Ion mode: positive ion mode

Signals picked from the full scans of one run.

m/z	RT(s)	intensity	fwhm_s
358.112	293	2.5e2	4
175.041	293	2.4e2	3
323.077	293	2.3e2	3
734.064	293	2.0e2	3
325.058	293	2.0e2	4
392.041	293	1.7e2	4
340.077	293	6.8e2	4
379.092	296	3.1e2	3
358.112	297	3.3e2	3
735.072	297	2.5e2	3
395.004	297	1.9e2	4
435.021	298	2.6e2	4
465.089	325	9.8e2	4
575.166	325	1.0e3	4
202.127	342	2.4e2	4
369.116	344	3.7e2	5
236.115	354	2.7e2	5
158.963	486	3.0e2	369
387.173	536	1.4e3	14
404.203	536	2.4e2	5
105.072	536	1.7e2	10
418.217	537	3.0e2	29
484.378	732	1.7e2	27
466.428	878	1.6e2	6
482.435	883	1.7e2	4
478.434	883	1.6e2	23
468.446	887	1.6e2	14
282.277	894	5.0e2	11
478.433	897	1.9e2	12
452.412	899	1.8e2	36
496.473	902	2.1e2	14
454.426	902	1.9e2	11
478.430	904	1.9e2	9
621.258	906	3.0e3	8
620.251	906	1.1e3	8
532.475	907	1.7e2	19
182.967	910	1.9e2	62
452.415	910	1.8e2	13
143.963	912	1.7e2	63
100.510	913	3.0e2	46
504.445	913	2.1e2	81
112.017	913	5.5e2	60
468.444	913	2.6e2	36
111.017	915	9.5e2	117
480.446	915	3.2e2	106
532.475	915	2.4e2	6
454.430	915	1.9e2	20
184.987	915	3.0e2	74
478.432	915	2.1e2	36
528.426	915	1.7e2	12
482.458	916	3.4e2	58
570.463	916	1.7e2	11
492.445	917	2.6e2	176
530.462	917	1.7e2	19
494.463	917	3.5e2	77
554.169	918	1.8e2	6
139.990	918	3.2e2	57
111.523	918	2.0e2	50
593.266	919	1.7e2	7
371.098	919	3.3e2	6
466.431	921	2.3e2	76
528.417	922	1.7e2	7
518.462	922	2.6e2	94
507.466	922	1.7e2	30
495.464	923	1.7e2	83
470.463	925	1.8e2	47
614.509	925	1.9e2	8
572.503	925	1.7e2	5
556.464	926	1.7e2	7
506.462	926	3.3e2	102
552.542	926	2.4e2	4
520.478	929	3.8e2	97
468.442	930	2.7e2	21
525.513	930	1.9e2	24
530.465	930	1.7e2	13
496.476	932	3.8e2	84
544.478	933	1.8e2	33
532.477	933	2.8e2	53
556.465	933	1.7e2	3
508.478	934	4.2e2	88
622.604	934	1.7e2	4
484.479	935	2.2e2	66
620.590	935	1.8e2	4
572.485	936	2.6e2	8
570.478	937	2.3e2	10
528.420	937	1.9e2	17
512.510	938	2.5e2	12
510.492	939	4.0e2	88
525.506	940	1.9e2	5
512.505	940	2.5e2	5
572.501	940	2.2e2	3
490.430	940	1.7e2	62
526.523	942	2.7e2	76
536.507	943	4.7e2	155
546.492	943	3.1e2	84
498.493	943	2.3e2	45
440.375	944	2.3e2	4
572.503	944	2.3e2	6
604.567	945	2.3e2	34
452.409	945	1.7e2	22
634.616	945	1.7e2	5
560.508	945	3.3e2	89
634.610	945	1.8e2	42
575.523	945	1.7e2	37
530.458	946	1.8e2	55
538.523	946	4.6e2	95
534.493	946	3.9e2	127
533.473	946	1.7e2	11
554.550	947	2.6e2	22
586.512	947	2.4e2	9
584.505	947	1.7e2	22
544.474	947	2.0e2	85
542.451	947	1.8e2	5
556.457	947	1.7e2	3
562.522	948	4.0e2	151
540.537	948	3.0e2	70
395.217	948	2.5e2	7
570.472	948	2.4e2	11
573.485	948	1.7e2	17
526.421	948	1.6e2	14
577.539	948	2.2e2	26
511.489	948	2.1e2	2
522.492	949	4.5e2	162
549.511	949	2.3e2	33
509.478	949	2.1e2	94
524.508	949	4.7e2	55
588.536	949	2.9e2	143
602.552	949	2.5e2	70
535.492	949	2.2e2	97
408.924	949	2.0e2	7
563.523	950	2.2e2	45
521.478	950	2.0e2	72
591.546	950	1.9e2	8
564.539	950	4.5e2	87
468.439	950	2.3e2	7
507.460	950	1.9e2	71
511.496	950	1.8e2	4
478.431	951	1.9e2	25
622.606	951	2.0e2	19
632.595	951	1.8e2	18
539.527	952	2.0e2	38
622.614	952	1.8e2	21
648.625	952	1.7e2	61
584.500	952	1.6e2	3
550.522	952	4.7e2	151
570.469	952	2.2e2	6
630.580	952	1.8e2	11
574.521	953	3.1e2	77
466.426	953	2.0e2	42
537.509	953	2.4e2	48
568.573	953	2.1e2	5
511.493	953	1.8e2	20
531.411	954	2.9e2	6
498.493	954	2.2e2	15
558.491	954	2.1e2	94
548.507	954	4.1e2	136
630.570	954	1.8e2	4
565.541	955	2.4e2	29
553.538	956	2.1e2	39
561.509	956	1.8e2	44
576.537	956	4.1e2	131
554.551	957	3.1e2	65
648.620	957	1.7e2	9
650.637	957	1.6e2	10
598.517	957	1.6e2	26
586.513	957	2.1e2	25
566.553	958	4.2e2	94
600.531	958	2.2e2	35
591.552	958	2.0e2	33
589.535	958	1.7e2	45
628.554	958	1.7e2	4
552.538	958	4.3e2	72
578.552	958	4.1e2	141
284.294	958	2.9e2	6
532.474	958	2.5e2	44
596.591	958	2.0e2	13
605.564	958	1.8e2	33
634.610	959	2.1e2	12
636.623	959	1.8e2	30
542.441	959	1.6e2	26
632.593	960	1.9e2	14
468.443	960	1.8e2	8
570.467	960	2.4e2	6
622.614	960	2.0e2	6
526.424	961	1.6e2	9
311.314	961	3.2e2	6
556.455	962	1.8e2	3
310.305	963	1.1e3	6
584.510	963	1.8e2	5
565.539	964	2.3e2	15
482.457	964	2.2e2	8
567.551	964	2.0e2	53
610.612	965	1.6e2	25
581.570	966	2.0e2	24
616.565	966	2.3e2	58
561.506	966	1.7e2	8
614.515	967	3.0e2	40
568.566	967	2.7e2	40
600.520	967	2.3e2	9
537.511	967	1.9e2	3
547.489	967	1.9e2	38
630.579	967	1.9e2	31
579.553	968	2.1e2	42
537.505	969	2.2e2	19
685.509	969	1.7e2	8
525.505	970	1.7e2	24
336.322	971	3.8e2	5
622.610	971	2.0e2	14
556.456	971	1.7e2	18
592.568	972	3.5e2	58
482.433	972	2.7e2	4
478.431	972	1.7e2	15
596.588	973	1.8e2	12
454.392	973	2.1e2	4
656.574	973	1.7e2	7
537.500	974	2.0e2	8
593.567	974	2.0e2	29
634.610	974	1.9e2	35
612.536	974	1.7e2	9
628.559	974	1.7e2	13
531.430	975	1.7e2	8
628.184	976	7.0e2	4
632.596	976	2.1e2	17
580.567	977	3.4e2	94
563.520	978	1.9e2	9
596.597	978	1.7e2	26
579.549	978	2.0e2	24
581.563	978	1.8e2	15
607.276	979	5.5e3	4
606.273	979	1.5e3	5
1213.545	979	4.6e2	3
608.595	979	2.4e2	74
655.265	979	2.2e2	4
607.578	979	2.1e2	18
629.256	979	2.1e2	4
593.572	979	1.8e2	5
454.389	980	2.0e2	3
639.268	980	1.8e2	5
606.582	980	3.0e2	73
482.434	981	2.7e2	16
582.580	981	2.2e2	72
526.419	982	2.1e2	16
926.563	982	1.2e3	4
931.517	982	4.3e2	4
622.607	982	2.1e2	17
900.507	982	1.9e2	4
876.646	983	2.2e2	7
832.617	984	2.8e2	6
632.591	985	2.1e2	12
593.565	985	2.0e2	41
573.467	985	1.7e2	5
489.382	986	1.7e2	8
788.592	987	3.6e2	6
565.536	987	2.0e2	13
591.539	987	1.8e2	5
793.549	987	1.8e2	6
572.470	988	2.6e2	21
577.536	988	1.8e2	5
749.524	988	1.7e2	7
744.568	989	4.6e2	6
537.502	989	1.9e2	12
607.281	989	4.5e2	4
606.273	989	1.8e2	4
447.320	990	3.5e2	3
596.599	990	1.7e2	3
700.545	990	5.5e2	6
568.566	990	2.5e2	20
523.487	991	1.8e2	28
670.567	991	1.7e2	7
586.503	992	1.8e2	6
615.504	992	1.7e2	10
656.528	992	5.5e2	7
524.507	992	2.8e2	4
101.071	993	4.3e2	124
614.509	993	3.0e2	14
468.411	994	2.2e2	7
616.563	994	1.9e2	6
581.567	994	1.6e2	12
612.500	994	5.1e2	6
577.528	994	1.7e2	5
610.173	995	1.4e3	8
667.187	995	2.0e2	3
668.192	995	1.8e2	3
568.472	995	4.2e2	6
624.190	995	1.9e2	7
524.471	997	4.7e2	3
529.413	997	2.5e2	9
440.358	997	2.5e2	46
538.511	998	3.0e2	5
480.437	998	3.0e2	26
485.381	998	1.9e2	21
494.453	998	2.4e2	4
441.357	998	2.1e2	10
579.542	998	1.8e2	3
603.549	998	1.7e2	4
573.465	999	2.0e2	21
391.275	1000	1.9e3	3
392.285	1000	6.7e2	4
149.024	1000	5.1e2	4
803.534	1000	2.8e2	3
413.262	1000	5.6e2	4
279.158	1000	2.7e2	4
600.523	1000	1.8e2	5
167.036	1000	1.7e2	4
371.311	1001	3.2e2	4
393.298	1001	2.7e2	4
520.480	1001	2.1e2	4
529.420	1001	1.8e2	16
628.545	1002	1.6e2	4
482.433	1003	2.4e2	3
650.635	1003	1.6e2	14
614.513	1004	2.6e2	8
605.561	1004	1.8e2	22
561.482	1004	1.7e2	4
642.568	1004	1.6e2	8
596.594	1005	1.8e2	24
565.537	1006	1.9e2	24
535.483	1006	1.7e2	4
602.548	1006	2.3e2	18
648.624	1007	1.7e2	16
586.498	1007	2.1e2	3
595.571	1007	1.6e2	6
616.560	1008	2.2e2	5
596.590	1008	1.9e2	3
634.607	1008	2.1e2	11
577.535	1009	2.0e2	22
563.511	1009	1.9e2	9
582.581	1009	2.3e2	16
468.412	1010	2.2e2	6
532.468	1010	1.9e2	4
607.580	1010	1.8e2	21
506.458	1010	1.9e2	6
401.285	1010	1.7e2	15
615.518	1010	1.7e2	12
658.509	1011	2.2e2	24
605.553	1011	1.9e2	4
549.500	1011	1.8e2	24
556.454	1011	1.7e2	11
536.156	1011	1.4e3	5
482.429	1011	2.4e2	8
510.487	1011	2.2e2	10
496.474	1012	2.0e2	7
650.632	1012	1.7e2	6
601.504	1012	1.7e2	4
401.290	1013	1.6e2	3
586.510	1013	1.8e2	5
572.466	1015	2.6e2	12
506.463	1015	2.0e2	9
523.484	1015	1.7e2	5
608.595	1016	2.7e2	23
785.446	1016	3.3e2	6
764.510	1017	7.9e3	4
778.531	1017	1.4e3	4
769.472	1017	1.3e3	5
790.525	1017	4.4e2	3
772.477	1017	2.1e2	5
789.462	1017	1.7e2	4
585.441	1017	2.0e3	4
738.462	1017	9.8e2	4
1510.993	1017	9.1e2	3
834.555	1017	8.3e2	4
698.435	1017	5.5e2	4
808.533	1017	3.9e2	4
1515.951	1017	3.7e2	4
848.570	1017	3.6e2	4
658.410	1017	3.4e2	5
792.546	1017	3.4e2	4
747.494	1017	3.0e2	4
831.556	1017	3.0e2	4
815.516	1017	2.5e2	4
847.552	1017	2.5e2	4
800.464	1017	2.4e2	4
752.484	1017	2.1e2	4
809.536	1017	2.1e2	5
817.534	1017	2.1e2	4
567.441	1017	1.8e2	5
826.527	1017	1.7e2	3
720.401	1018	3.8e2	4
760.434	1018	2.9e2	5
703.409	1018	2.3e2	3
832.575	1018	1.9e2	5
626.548	1018	1.7e2	10
743.421	1018	3.0e2	5
732.439	1018	1.8e2	5
1084.812	1019	1.9e2	4
563.483	1019	3.4e2	5
702.200	1019	3.3e2	3
614.512	1019	3.0e2	12
468.412	1019	2.2e2	3
561.490	1020	1.7e2	6
596.597	1020	2.0e2	12
339.339	1021	1.3e3	3
675.660	1021	6.8e2	3
228.196	1021	2.1e2	4
391.287	1021	2.2e2	22
954.592	1022	7.3e2	8
564.533	1022	3.9e2	19
549.501	1022	2.2e2	7
554.547	1022	2.2e2	3
613.497	1022	1.9e2	10
